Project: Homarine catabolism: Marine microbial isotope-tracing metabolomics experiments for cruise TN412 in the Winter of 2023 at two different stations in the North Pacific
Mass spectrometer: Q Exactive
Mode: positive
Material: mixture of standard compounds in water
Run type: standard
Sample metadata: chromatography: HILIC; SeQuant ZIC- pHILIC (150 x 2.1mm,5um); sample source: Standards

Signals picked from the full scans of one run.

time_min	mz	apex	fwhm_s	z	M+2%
0.08	93.022	2.8e5	13	-	-
0.08	102.055	2.0e5	3	-	-
0.08	72.045	1.7e5	4	-	-
0.08	76.040	1.3e5	3	-	-
0.10	231.116	5.4e6	4	1	5
0.10	60.045	1.3e6	3	-	-
0.10	74.061	1.2e6	5	-	-
0.10	61.040	2.4e5	7	-	-
0.12	111.092	1.5e7	3	-	-
0.12	113.108	9.3e6	6	-	-
0.12	88.076	7.0e6	3	1	-
0.12	139.123	5.0e6	3	-	-
0.12	96.081	2.6e6	7	-	-
0.12	132.102	1.9e6	6	-	-
0.12	100.113	1.6e6	4	-	-
0.12	98.097	1.3e6	5	-	-
0.12	114.092	1.2e6	9	-	-
0.12	70.066	1.2e6	5	-	-
0.12	116.107	1.1e6	5	-	-
0.12	87.092	8.6e5	4	-	-
0.12	130.086	6.1e5	4	-	-
0.12	85.077	5.1e5	4	-	-
0.12	90.092	3.8e5	6	-	-
0.12	99.092	3.5e5	3	-	-
0.12	97.077	2.4e5	5	-	-
0.12	80.050	1.3e5	87	-	-
0.12	73.077	1.2e5	4	-	-
0.13	74.097	2.5e7	11	-	-
0.13	72.081	7.1e6	7	1	-
0.13	324.077	1.2e6	30	-	-
0.13	365.104	4.3e5	5	1	-
0.15	383.400	3.1e5	9	-	-
0.15	89.108	1.4e5	28	-	-
0.16	367.094	6.7e5	28	-	-
0.16	369.135	3.6e5	29	-	-
0.16	128.954	1.8e5	5	-	-
0.16	354.099	1.4e5	50	-	-
0.18	309.041	4.6e5	96	1	-
0.20	104.071	3.5e5	9	-	-
0.32	125.038	1.9e5	96	-	-
0.34	113.108	1.7e6	6	-	-
0.34	124.041	1.5e5	49	-	-
0.34	149.117	1.3e5	97	-	-
0.39	113.108	1.6e6	16	-	-
0.39	428.276	1.8e5	133	-	-
0.40	94.046	3.5e5	24	-	-
0.44	128.954	2.8e5	70	-	-
0.47	435.182	1.3e5	51	-	-
0.50	362.093	1.3e5	47	-	-
0.55	96.089	2.4e5	27	-	-
0.58	520.356	1.6e5	131	-	-
0.62	104.071	4.1e5	27	-	-
0.78	96.089	2.6e5	16	-	-
0.79	339.264	3.3e5	199	-	-
0.87	94.046	2.8e5	16	-	-
0.90	92.037	1.0e6	205	-	-
0.93	98.072	3.3e5	5	-	-
0.93	112.087	2.1e5	4	3	-
0.93	73.077	2.0e5	4	-	-
0.93	101.071	1.6e5	4	-	-
0.93	97.077	1.2e5	4	-	-
0.96	104.071	5.0e5	19	-	-
0.99	72.081	4.1e5	60	-	-
1.13	296.046	1.1e7	235	-	-
1.13	341.104	1.5e6	221	-	-
1.13	269.035	1.3e6	234	-	-
1.16	81.045	1.1e5	42	-	-
1.18	94.046	2.5e5	22	-	-
1.19	96.089	2.9e5	29	-	-
1.30	342.108	1.2e5	95	-	-
1.36	297.050	4.9e5	228	-	-
1.56	83.061	7.1e5	137	-	-
1.56	114.092	3.7e5	82	-	-
1.56	272.970	1.6e5	118	-	-
1.58	94.046	2.7e5	58	-	-
1.70	144.982	1.3e5	114	-	-
1.73	234.077	3.8e5	115	1	-
1.78	104.071	6.2e5	65	-	-
1.78	96.089	3.3e5	49	-	-
1.78	156.138	1.7e5	10	-	-
1.79	473.198	2.0e5	98	-	-
1.87	111.092	1.2e5	35	-	-
1.98	136.112	1.3e5	10	-	-
2.10	114.092	4.8e5	81	1	-
2.16	96.089	3.0e5	4	-	-
2.17	533.326	7.7e6	14	1	-
2.17	606.415	1.6e6	11	1	7
2.17	561.357	1.2e6	12	1	6
2.17	516.299	9.7e5	13	1	-
2.17	498.289	6.7e5	14	-	-
2.17	480.278	4.1e5	13	1	-
2.17	463.271	1.1e5	13	-	-
2.19	538.283	2.1e5	16	1	-
2.22	462.267	3.6e5	13	-	-
2.22	535.329	3.4e5	14	-	-
2.24	499.292	2.3e5	13	-	-
2.27	243.101	1.6e5	4	-	-
2.27	243.088	1.1e5	6	-	-
2.28	257.153	2.7e5	199	-	-
2.30	239.139	1.6e6	5	1	-
2.30	284.197	1.5e6	15	1	-
2.30	247.167	1.5e6	6	1	-
2.30	124.087	9.6e5	5	1	-
2.31	164.093	5.7e5	10	1	-
2.31	336.129	1.6e5	9	1	-
2.31	318.119	1.3e5	7	-	-
2.33	194.085	4.2e5	197	-	-
2.34	164.067	3.2e5	45	1	-
2.36	82.014	1.2e5	38	-	-
2.37	104.071	9.5e5	66	-	-
2.39	204.087	1.3e5	10	-	-
2.40	123.041	1.2e6	18	1	-
2.40	141.051	1.7e5	30	-	-
2.44	125.071	1.4e5	17	-	-
2.44	259.148	1.3e5	23	-	-
2.44	119.069	1.3e5	296	-	-
2.44	225.207	1.2e5	36	-	-
2.45	72.081	2.7e5	75	-	-
2.45	94.046	2.4e5	91	-	-
2.45	70.066	1.4e5	35	-	-
2.51	367.094	1.5e5	45	-	-
2.53	151.062	1.5e5	17	-	-
2.56	123.041	9.1e5	24	-	-
2.60	128.954	1.3e5	53	-	-
2.62	83.061	5.6e5	8	-	-
2.74	123.056	9.8e6	17	1	-
2.83	96.089	3.2e5	23	-	-
2.91	144.982	2.9e5	187	-	-
2.96	353.936	1.3e5	62	-	-
3.00	122.027	1.3e5	21	-	-
3.02	69.045	1.3e5	11	-	-
3.11	250.051	1.3e5	23	-	-
3.14	83.061	6.7e5	33	-	-
3.16	127.050	1.2e5	16	-	-
3.22	96.089	3.3e5	18	-	-
3.36	113.110	1.9e5	7	-	-
3.40	215.143	4.0e5	15	-	-
3.42	384.220	1.5e6	16	1	8
3.42	104.071	6.9e5	7	-	-
3.42	124.087	2.8e5	65	-	-
3.42	339.162	1.8e5	13	-	-
3.42	168.991	1.4e5	25	-	-
3.48	83.061	8.9e5	43	-	-
3.55	150.077	1.1e8	21	1	-
3.55	95.086	4.7e6	604	1	-
3.57	151.075	2.0e6	19	1	-
3.57	400.058	9.8e5	19	1	-
3.57	113.110	2.0e5	26	-	-
3.58	445.116	5.8e5	20	1	-
3.58	549.129	3.5e5	12	1	-
3.58	123.067	1.3e5	19	-	-
3.60	473.198	2.1e5	85	-	-
3.63	458.111	2.3e5	18	-	-
3.72	123.041	6.0e5	141	-	-
3.88	92.037	1.1e6	239	1	-
3.95	96.089	3.6e5	22	-	-
4.01	146.081	7.9e5	17	1	-
4.01	76.040	2.7e5	18	-	-
4.01	190.071	1.7e5	26	-	-
4.06	113.110	2.1e5	13	-	-
4.14	234.077	7.3e5	99	-	-
4.15	294.952	1.2e5	94	-	-
4.20	93.070	1.6e5	102	-	-
4.20	250.051	1.2e5	89	-	-
4.26	114.092	4.0e5	69	-	-
4.38	91.055	2.2e5	54	-	-
4.58	96.089	3.6e5	29	1	-
4.60	190.107	4.1e5	54	1	-
4.63	272.970	3.1e5	167	-	-
4.72	136.062	6.3e5	6	-	-
4.72	114.092	4.0e5	35	-	-
4.83	207.124	1.3e5	318	-	-
4.87	83.061	8.2e5	136	-	-
4.90	112.112	5.3e7	572	1	-
4.90	88.076	3.0e5	159	-	-
4.90	113.110	2.3e5	56	-	-
4.95	96.089	3.7e5	34	-	-
5.04	270.109	3.3e5	31	1	-
5.06	269.101	3.9e5	31	-	-
5.06	113.110	2.0e5	16	-	-
5.10	268.104	3.4e7	31	1	-
5.16	563.143	4.9e5	31	-	-
5.16	137.065	1.8e5	35	-	-
5.18	154.053	4.1e5	24	-	-
5.18	114.092	4.1e5	22	-	-
5.23	256.264	1.8e5	158	-	-
5.23	421.150	1.2e5	18	-	-
5.24	136.062	3.2e6	35	-	-
5.24	479.192	5.6e5	26	1	-
5.24	518.085	4.4e5	34	1	-
5.24	277.199	1.6e5	259	-	-
5.36	356.188	4.3e5	14	-	-
5.36	113.110	2.1e5	90	-	-
5.38	201.127	1.8e5	14	-	-
5.38	154.975	1.4e5	23	-	-
5.41	268.014	6.8e5	535	-	-
5.41	223.977	2.4e5	305	-	-
5.42	250.988	1.0e7	594	-	-
5.44	265.004	6.8e5	354	-	-
5.46	292.014	1.6e5	258	-	-
